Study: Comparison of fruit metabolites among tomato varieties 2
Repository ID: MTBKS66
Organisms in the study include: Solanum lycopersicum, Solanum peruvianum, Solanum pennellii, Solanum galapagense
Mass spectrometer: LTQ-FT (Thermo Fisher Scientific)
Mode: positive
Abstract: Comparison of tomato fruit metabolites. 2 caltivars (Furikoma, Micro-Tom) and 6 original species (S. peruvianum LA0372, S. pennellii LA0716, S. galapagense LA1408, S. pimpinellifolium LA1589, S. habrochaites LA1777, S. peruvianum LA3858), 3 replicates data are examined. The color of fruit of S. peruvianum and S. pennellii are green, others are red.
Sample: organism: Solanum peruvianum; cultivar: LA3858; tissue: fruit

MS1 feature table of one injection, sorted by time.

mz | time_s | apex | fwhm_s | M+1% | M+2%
236.184 | 3149 | 1.0e5 | 20 | - | -
236.184 | 3159 | 9.1e4 | 9 | - | -
236.184 | 3174 | 9.0e4 | 41 | - | -
380.034 | 3179 | 1.4e5 | 7 | - | -
378.035 | 3188 | 5.2e5 | 24 | - | -
235.181 | 3192 | 6.2e5 | 8 | 15 | -
376.321 | 3196 | 9.9e4 | 13 | 22 | -
378.035 | 3201 | 5.2e5 | 24 | - | -
236.184 | 3218 | 8.7e4 | 17 | - | -
236.184 | 3222 | 8.6e4 | 11 | - | -
378.035 | 3227 | 5.5e5 | 16 | - | -
1124.687 | 3238 | 1.4e5 | 190 | - | -
380.034 | 3240 | 1.3e5 | 11 | - | -
236.184 | 3240 | 9.1e4 | 24 | - | -
1123.684 | 3247 | 2.0e5 | 193 | - | -
236.184 | 3254 | 8.5e4 | 33 | - | -
378.035 | 3256 | 5.1e5 | 26 | - | -
236.184 | 3281 | 8.9e4 | 48 | - | -
714.553 | 3283 | 5.4e5 | 31 | 42 | 9
378.035 | 3283 | 4.8e5 | 17 | - | -
376.041 | 3302 | 6.3e5 | 7 | 23 | 6
540.617 | 3302 | 3.2e5 | 11 | 84 | -
380.035 | 3302 | 2.2e5 | 9 | 15 | 10
376.039 | 3305 | 9.7e5 | 10 | 15 | 107
380.033 | 3305 | 3.0e5 | 10 | 11 | 8
540.614 | 3305 | 3.0e5 | 10 | 90 | -
609.292 | 3307 | 7.5e4 | 33 | - | -
309.998 | 3310 | 4.0e5 | 6 | - | -
311.994 | 3310 | 1.3e5 | 10 | - | -
308.001 | 3316 | 1.0e6 | 12 | 11 | 88
610.286 | 3316 | 6.4e5 | 18 | 24 | -
311.995 | 3316 | 2.8e5 | 46 | - | -
818.417 | 3316 | 8.0e4 | 25 | 94 | -
610.290 | 3319 | 3.2e5 | 11 | 48 | -
376.040 | 3321 | 7.4e4 | 24 | - | -
308.001 | 3324 | 5.7e5 | 13 | - | -
309.995 | 3326 | 7.2e4 | 30 | - | -
235.181 | 3327 | 2.9e5 | 8 | 1 | -
308.001 | 3332 | 5.4e5 | 11 | - | -
235.181 | 3332 | 2.4e5 | 6 | - | -
